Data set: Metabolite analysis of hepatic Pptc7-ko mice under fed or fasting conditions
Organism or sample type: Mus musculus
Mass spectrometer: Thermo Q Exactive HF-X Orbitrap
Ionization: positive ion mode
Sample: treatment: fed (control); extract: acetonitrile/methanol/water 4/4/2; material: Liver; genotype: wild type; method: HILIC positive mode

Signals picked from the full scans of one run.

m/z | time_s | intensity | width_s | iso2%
84.0812 | 391 | 6.0e5 | 86 | -
788.5183 | 392 | 2.5e6 | 20 | -
625.5171 | 392 | 1.3e6 | 17 | -
628.5371 | 392 | 1.0e6 | 15 | -
651.5334 | 392 | 8.1e5 | 13 | -
795.5685 | 392 | 4.9e5 | 22 | -
104.1072 | 393 | 1.6e6 | 3 | -
390.3568 | 393 | 3.7e5 | 17 | -
284.0983 | 394 | 7.8e5 | 43 | -
261.1626 | 395 | 2.0e6 | 18 | -
112.0871 | 396 | 1.6e6 | 27 | -
172.0787 | 397 | 3.5e6 | 13 | -
218.1383 | 397 | 2.2e6 | 14 | -
166.0716 | 397 | 1.1e6 | 17 | -
771.5661 | 397 | 6.1e5 | 21 | -
162.1486 | 397 | 1.1e6 | 21 | -
98.0716 | 397 | 4.9e5 | 4 | -
104.1072 | 398 | 2.0e6 | 7 | -
802.4759 | 398 | 1.1e6 | 12 | -
156.0839 | 398 | 4.1e5 | 21 | -
808.4865 | 399 | 7.2e5 | 10 | -
784.4901 | 399 | 6.5e5 | 14 | -
234.1520 | 400 | 5.3e5 | 13 | -
785.4925 | 400 | 3.0e5 | 17 | -
164.0560 | 401 | 4.0e5 | 21 | -
100.0508 | 401 | 6.4e5 | 19 | -
778.4764 | 401 | 3.7e5 | 8 | -
362.3257 | 403 | 2.4e6 | 11 | -
599.5024 | 403 | 2.0e6 | 12 | -
761.4913 | 403 | 3.9e5 | 8 | -
177.1383 | 403 | 1.1e6 | 66 | -
434.3984 | 403 | 5.0e5 | 12 | -
207.1489 | 403 | 4.2e5 | 16 | -
597.4871 | 403 | 4.2e5 | 11 | -
167.1289 | 403 | 3.3e5 | 64 | -
134.0963 | 404 | 3.5e5 | 50 | -
461.2719 | 404 | 3.1e5 | 19 | -
313.1032 | 404 | 7.8e5 | 10 | -
760.4895 | 404 | 7.1e5 | 18 | -
126.0661 | 404 | 3.6e5 | 19 | -
299.2324 | 405 | 3.6e5 | 11 | -
194.0090 | 405 | 3.4e5 | 18 | -
750.5185 | 406 | 3.8e5 | 19 | -
460.3778 | 406 | 3.2e5 | 29 | -
245.1856 | 406 | 3.1e5 | 48 | -
438.1962 | 408 | 4.0e5 | 18 | -
685.4345 | 409 | 3.8e6 | 25 | -
601.5179 | 409 | 9.9e5 | 8 | -
726.4615 | 409 | 8.2e5 | 20 | -
330.3359 | 409 | 8.1e5 | 41 | -
702.4121 | 409 | 7.2e5 | 33 | -
892.6929 | 409 | 7.2e5 | 24 | -
360.3616 | 409 | 4.8e5 | 20 | -
234.0766 | 409 | 4.6e5 | 21 | -
332.3304 | 409 | 3.9e6 | 24 | -
722.5081 | 409 | 1.1e6 | 79 | -
139.1309 | 409 | 8.2e5 | 70 | -
148.0247 | 409 | 3.9e5 | 8 | -
111.0918 | 410 | 3.0e6 | 24 | -
107.9670 | 410 | 1.7e6 | 13 | -
247.0934 | 410 | 3.1e5 | 57 | -
265.1000 | 410 | 1.6e6 | 9 | -
120.9662 | 410 | 1.1e6 | 49 | -
106.0459 | 410 | 8.5e5 | 256 | -
603.5335 | 410 | 8.1e5 | 8 | -
289.2925 | 410 | 4.8e5 | 39 | -
190.0196 | 410 | 3.1e5 | 23 | -
180.1380 | 410 | 3.1e5 | 25 | -
687.4418 | 411 | 4.9e5 | 24 | -
273.2167 | 411 | 4.1e5 | 9 | -
123.0553 | 412 | 2.5e6 | 10 | -
714.5054 | 412 | 2.3e6 | 8 | -
104.1072 | 412 | 2.2e6 | 15 | -
575.5026 | 412 | 2.1e6 | 7 | -
701.4084 | 412 | 1.6e6 | 43 | -
270.3150 | 412 | 5.7e5 | 27 | -
736.4889 | 412 | 5.5e5 | 19 | -
666.3834 | 412 | 3.0e5 | 14 | -
139.9145 | 413 | 1.0e6 | 10 | -
316.2224 | 413 | 7.6e5 | 13 | -
205.9434 | 413 | 3.3e5 | 45 | -
482.2848 | 413 | 3.1e5 | 5 | -
526.2920 | 414 | 1.2e6 | 21 | -
890.5296 | 414 | 4.0e5 | 13 | -
710.5174 | 414 | 3.7e5 | 17 | -
754.4769 | 414 | 3.1e5 | 9 | -
432.2736 | 414 | 3.4e6 | 9 | -
721.5056 | 414 | 2.0e6 | 43 | -
865.5266 | 414 | 8.5e5 | 14 | -
334.2944 | 414 | 7.8e5 | 9 | -
202.9689 | 414 | 7.1e5 | 27 | -
836.5457 | 414 | 4.6e5 | 24 | -
241.0252 | 414 | 4.3e5 | 23 | -
645.2392 | 414 | 4.0e5 | 17 | -
473.2639 | 414 | 4.0e5 | 23 | -
540.2829 | 414 | 3.9e5 | 11 | -
214.2526 | 414 | 3.8e5 | 37 | -
239.1056 | 414 | 3.4e5 | 13 | -
312.3255 | 414 | 3.3e5 | 15 | -
192.9442 | 414 | 3.1e5 | 20 | -
124.0869 | 415 | 3.0e6 | 7 | -
686.4380 | 415 | 1.9e6 | 28 | -
148.9931 | 415 | 1.8e6 | 22 | -
212.0947 | 415 | 1.7e6 | 178 | -
138.0548 | 415 | 1.6e6 | 16 | -
272.2942 | 415 | 8.4e5 | 26 | -
231.1699 | 415 | 7.3e5 | 31 | -
690.5055 | 415 | 5.2e5 | 6 | -
314.2876 | 415 | 4.9e5 | 15 | -
259.2821 | 415 | 4.7e5 | 30 | -
303.3082 | 415 | 4.2e5 | 23 | -
727.4644 | 415 | 3.8e5 | 26 | -
300.3256 | 415 | 3.3e5 | 19 | -
189.9696 | 415 | 3.1e5 | 18 | -
399.3574 | 415 | 3.0e5 | 5 | -
165.0506 | 415 | 6.2e5 | 28 | -
329.2792 | 415 | 4.9e5 | 20 | -
186.9950 | 417 | 1.7e6 | 27 | -
286.3098 | 417 | 1.1e6 | 36 | -
502.2925 | 417 | 9.0e5 | 15 | -
889.5269 | 417 | 7.0e5 | 11 | -
238.1433 | 417 | 4.5e5 | 8 | -
478.2921 | 417 | 3.5e5 | 16 | -
244.2631 | 417 | 2.8e6 | 39 | -
313.2842 | 417 | 2.2e6 | 24 | -
913.5277 | 417 | 1.3e6 | 12 | -
158.1537 | 417 | 8.0e5 | 11 | -
356.2786 | 417 | 5.5e5 | 13 | -
144.1381 | 417 | 5.5e5 | 15 | -
371.3259 | 417 | 4.7e5 | 6 | -
265.1541 | 417 | 4.6e5 | 14 | -
200.9963 | 417 | 4.3e5 | 29 | -
208.0821 | 417 | 3.9e5 | 9 | -
891.5405 | 417 | 3.5e5 | 7 | -
548.2738 | 417 | 3.3e5 | 13 | -
917.5572 | 417 | 3.1e5 | 8 | -
156.1017 | 418 | 1.9e6 | 10 | -
116.0707 | 418 | 7.8e5 | 14 | -
165.1132 | 418 | 6.3e5 | 31 | -
113.1075 | 418 | 5.9e5 | 35 | -
170.0921 | 418 | 4.5e5 | 38 | -
224.1277 | 418 | 3.1e5 | 5 | -
332.0958 | 418 | 1.1e6 | 7 | -
462.3935 | 418 | 5.7e5 | 10 | -
111.5193 | 418 | 4.1e5 | 27 | -
305.1887 | 418 | 3.6e5 | 9 | -
261.1626 | 419 | 3.6e6 | 11 | 5
102.1280 | 419 | 2.7e6 | 5 | -
124.1121 | 419 | 9.0e5 | 24 | -
139.1227 | 419 | 9.0e5 | 344 | -
240.2317 | 419 | 5.2e5 | 6 | -
480.3062 | 419 | 4.4e5 | 17 | -
91.0546 | 419 | 4.1e5 | 14 | -
287.2230 | 419 | 3.5e5 | 10 | -
929.5021 | 419 | 3.1e5 | 10 | -
104.1072 | 419 | 2.3e6 | 9 | -
125.1073 | 419 | 2.1e6 | 14 | -
115.1231 | 419 | 2.0e6 | 15 | -
307.0432 | 419 | 2.0e6 | 7 | -
343.2948 | 419 | 8.1e5 | 6 | -
482.3234 | 419 | 7.5e5 | 17 | -
245.2664 | 419 | 4.9e5 | 29 | -
102.0341 | 419 | 4.0e5 | 20 | -
196.1805 | 420 | 1.5e6 | 9 | -
267.1155 | 420 | 1.2e6 | 12 | -
284.9718 | 420 | 6.3e5 | 17 | -
148.0424 | 420 | 6.2e5 | 9 | -
218.9428 | 420 | 4.6e5 | 4 | -
257.3027 | 420 | 3.8e5 | 16 | -
879.5719 | 420 | 3.6e5 | 6 | -
216.2319 | 420 | 3.5e5 | 18 | -
108.0810 | 420 | 3.3e5 | 22 | -
262.2371 | 421 | 3.5e6 | 9 | -
86.0969 | 421 | 2.4e6 | 120 | -
884.5454 | 421 | 7.9e5 | 6 | 86
476.3004 | 421 | 4.3e5 | 5 | -
314.3411 | 421 | 3.2e5 | 21 | -
102.1279 | 421 | 3.0e6 | 4 | -
221.1314 | 421 | 2.3e6 | 9 | -
268.9979 | 421 | 6.9e5 | 21 | -
258.1696 | 421 | 4.9e5 | 4 | -
332.2789 | 421 | 4.5e5 | 4 | -
210.0977 | 421 | 3.5e5 | 4 | -
448.3775 | 421 | 3.1e5 | 2 | -
256.2993 | 422 | 2.2e6 | 18 | -
909.5435 | 422 | 1.9e6 | 6 | -
563.2641 | 422 | 1.7e6 | 5 | -
852.5481 | 422 | 1.5e6 | 8 | -
625.5181 | 422 | 1.3e6 | 5 | -
174.1486 | 422 | 8.6e5 | 15 | -
360.0748 | 422 | 7.1e5 | 8 | -
192.1379 | 422 | 6.9e5 | 12 | -
240.1014 | 422 | 6.8e5 | 10 | -
870.5403 | 422 | 6.0e5 | 8 | -
860.5413 | 422 | 5.3e5 | 7 | -
819.0667 | 422 | 3.4e5 | 6 | -
860.6151 | 422 | 2.7e6 | 6 | -
904.5875 | 422 | 2.1e6 | 5 | -
887.5621 | 422 | 2.1e6 | 6 | 19
818.5659 | 422 | 2.0e6 | 7 | -
